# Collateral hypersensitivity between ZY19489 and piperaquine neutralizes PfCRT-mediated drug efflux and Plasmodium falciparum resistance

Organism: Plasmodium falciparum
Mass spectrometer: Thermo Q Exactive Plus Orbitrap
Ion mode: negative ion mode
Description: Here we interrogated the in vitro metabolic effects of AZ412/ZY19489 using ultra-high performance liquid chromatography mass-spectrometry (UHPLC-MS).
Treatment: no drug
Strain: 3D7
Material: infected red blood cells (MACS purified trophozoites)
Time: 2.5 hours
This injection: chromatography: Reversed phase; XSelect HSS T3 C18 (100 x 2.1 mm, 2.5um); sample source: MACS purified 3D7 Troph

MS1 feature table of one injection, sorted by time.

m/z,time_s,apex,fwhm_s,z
264.138,1155,2.4e5,5,-
380.209,1155,1.7e5,6,1
455.314,1155,1.3e5,9,-
579.513,1155,1.2e5,4,1
385.236,1155,1.1e5,24,-
341.198,1155,1.1e5,6,-
391.275,1155,9.0e4,7,-
347.212,1155,8.8e4,19,-
359.206,1155,8.3e4,5,-
384.313,1155,8.3e4,8,-
335.170,1155,7.0e4,6,-
323.199,1155,6.5e4,42,-
791.718,1155,6.0e4,14,2
330.185,1155,1.9e5,5,-
360.202,1155,1.8e5,6,-
477.178,1155,6.2e4,4,-
535.377,1155,6.0e4,6,-
279.172,1155,5.8e4,8,-
382.309,1155,5.6e4,5,-
493.366,1156,1.7e5,5,1
521.397,1156,1.2e5,5,-
408.313,1156,1.0e5,5,-
471.345,1156,7.3e4,7,-
339.230,1157,5.4e5,6,1
302.190,1157,4.3e5,5,1
353.282,1157,3.6e5,7,1
399.252,1157,3.0e5,8,1
509.397,1157,2.2e5,5,1
359.212,1157,1.4e5,10,-
375.207,1157,1.2e5,6,-
275.187,1157,1.1e5,9,-
269.140,1157,7.6e4,6,-
406.244,1157,7.5e4,10,-
304.156,1157,7.0e4,9,-
578.419,1157,6.1e4,9,-
324.239,1157,5.8e4,10,-
412.272,1157,5.0e5,7,1
394.225,1157,1.2e5,17,-
798.726,1157,1.2e5,10,1
388.227,1157,9.2e4,9,-
537.392,1157,8.6e4,7,-
283.204,1157,8.5e4,20,-
521.361,1157,7.1e4,7,-
386.312,1157,6.5e4,7,-
315.238,1157,6.1e4,10,-
550.388,1157,5.7e4,9,-
339.303,1158,2.5e5,8,1
316.169,1158,1.7e5,15,-
334.180,1158,1.7e5,10,-
320.201,1158,1.5e5,13,-
332.183,1158,8.8e4,9,-
402.008,1158,4.7e5,5,1
316.250,1158,3.1e5,6,1
460.030,1158,1.6e5,4,-
391.979,1158,1.5e5,5,-
582.487,1158,6.3e4,3,-
481.403,1158,5.8e4,6,-
460.274,1158,5.5e4,5,-
380.246,1159,4.9e5,6,1
385.309,1159,3.2e5,7,-
799.227,1159,1.0e5,12,-
563.408,1159,8.5e4,6,-
318.167,1159,6.1e4,16,-
566.455,1159,6.0e4,6,-
253.145,1159,5.6e4,11,-
375.280,1159,5.4e5,7,1
314.235,1159,3.1e5,9,-
279.209,1159,2.8e5,8,1
407.256,1159,2.8e5,6,1
376.235,1159,2.2e5,6,1
288.219,1159,2.1e5,5,-
306.209,1159,1.8e5,9,-
375.251,1159,1.1e5,7,-
343.225,1159,1.1e5,45,-
390.213,1159,1.0e5,5,-
333.196,1159,9.2e4,9,-
579.403,1159,8.1e4,8,-
303.230,1159,7.8e4,4,-
522.356,1159,7.2e4,9,-
398.206,1159,6.9e4,4,-
467.350,1159,6.8e4,13,-
593.419,1159,6.3e4,6,-
355.225,1160,5.0e5,11,1
286.203,1160,5.0e5,16,1
331.180,1160,4.8e5,9,-
366.230,1160,3.3e5,12,1
401.216,1160,3.2e5,5,-
345.241,1160,3.0e5,9,1
318.229,1160,2.4e5,6,1
372.240,1160,2.0e5,21,-
285.219,1160,1.8e5,28,-
352.191,1160,1.7e5,6,-
341.209,1160,1.7e5,11,-
311.976,1160,1.6e5,3,-
333.178,1160,1.6e5,8,-
251.177,1160,1.5e5,5,-
329.154,1160,1.1e5,4,-
596.430,1160,9.6e4,5,-
351.230,1160,9.4e4,60,-
592.398,1160,9.2e4,3,-
323.272,1160,7.5e4,7,-
406.192,1160,7.4e4,5,-
591.403,1160,6.5e4,5,-
368.209,1160,6.5e4,50,-
280.229,1160,6.0e4,3,-
484.377,1160,6.0e4,17,-
333.256,1160,5.9e4,7,-
590.372,1160,5.9e4,2,-
577.388,1160,5.8e4,3,-
593.383,1160,5.8e4,3,-
581.419,1160,5.7e4,5,-
330.230,1161,5.4e5,6,1
309.172,1161,2.5e5,6,1
362.218,1161,2.4e5,5,-
372.221,1161,1.8e5,6,-
361.221,1161,1.0e5,5,-
358.205,1161,9.6e4,5,-
346.204,1161,7.5e4,18,-
523.340,1161,6.4e4,4,-
378.191,1161,6.3e4,5,-
595.399,1161,5.8e4,3,-
552.403,1161,5.8e4,5,-
430.205,1161,5.6e4,2,-
315.194,1161,1.4e5,6,-
606.414,1161,5.8e4,3,-
324.183,1161,5.4e4,13,-
350.235,1162,1.6e5,7,-
415.232,1162,8.7e4,5,-
311.272,1162,5.9e4,4,-
346.225,1162,1.5e5,21,-
345.196,1162,1.4e5,6,-
332.272,1162,1.4e5,6,-
387.244,1162,1.2e5,14,-
492.407,1162,8.1e4,21,-
455.387,1162,8.0e4,17,-
358.261,1162,6.2e4,10,-
255.172,1162,6.0e4,9,-
309.220,1163,5.2e5,7,1
418.317,1163,3.0e5,10,1
423.324,1163,2.8e5,11,1
373.313,1163,2.7e5,10,1
313.251,1163,2.5e5,6,1
417.320,1163,1.4e5,9,-
381.241,1163,1.2e5,38,-
258.208,1163,7.7e4,12,-
318.193,1163,6.4e4,5,-
645.462,1163,6.0e4,3,-
285.172,1163,5.5e4,5,-
375.243,1163,5.5e4,11,-
349.227,1163,2.2e5,7,-
408.280,1163,1.5e5,9,-
394.295,1163,1.2e5,9,-
413.340,1163,1.1e5,10,-
426.324,1163,1.0e5,8,-
661.566,1163,8.0e4,4,-
622.519,1163,8.0e4,3,-
351.225,1163,7.3e4,4,-
461.184,1163,6.0e4,5,-
315.266,1164,3.3e5,6,1
659.478,1164,6.2e4,3,-
313.167,1164,5.6e4,4,-
524.231,1164,5.5e4,3,-
459.271,1165,4.0e5,5,1
373.264,1165,3.1e5,6,1
458.275,1165,2.1e5,5,-
702.520,1165,2.0e5,4,1
697.541,1165,1.5e5,3,1
480.218,1165,7.5e4,5,-
481.366,1165,5.8e4,8,-
482.283,1165,5.5e4,2,-
268.229,1165,1.4e5,6,-
575.420,1165,1.3e5,6,-
411.263,1165,1.2e5,5,-
427.355,1165,8.1e4,16,-
767.452,1165,8.0e4,3,-
357.249,1165,6.2e4,16,-
400.255,1165,6.0e4,6,-
318.209,1165,5.8e4,29,-
636.462,1166,1.2e5,5,-
596.539,1166,1.1e5,6,1
762.473,1166,7.9e4,3,-
414.299,1166,7.1e4,7,-
623.441,1166,7.1e4,3,-
724.409,1166,5.7e4,3,-
319.217,1166,4.4e5,7,1
297.219,1166,4.2e5,25,1
283.240,1166,2.5e5,9,-
448.327,1166,1.8e5,7,-
690.367,1166,1.3e5,3,1
555.298,1166,9.6e4,5,-
337.287,1166,8.5e4,10,-
447.331,1166,8.3e4,6,-
290.177,1166,8.0e4,10,-
510.393,1166,6.7e4,7,-
346.240,1166,6.5e4,4,-
344.259,1166,6.3e4,4,-
330.249,1166,5.8e4,8,-
460.200,1166,5.6e4,4,-
339.267,1166,5.4e4,32,-
305.165,1167,5.0e5,5,1
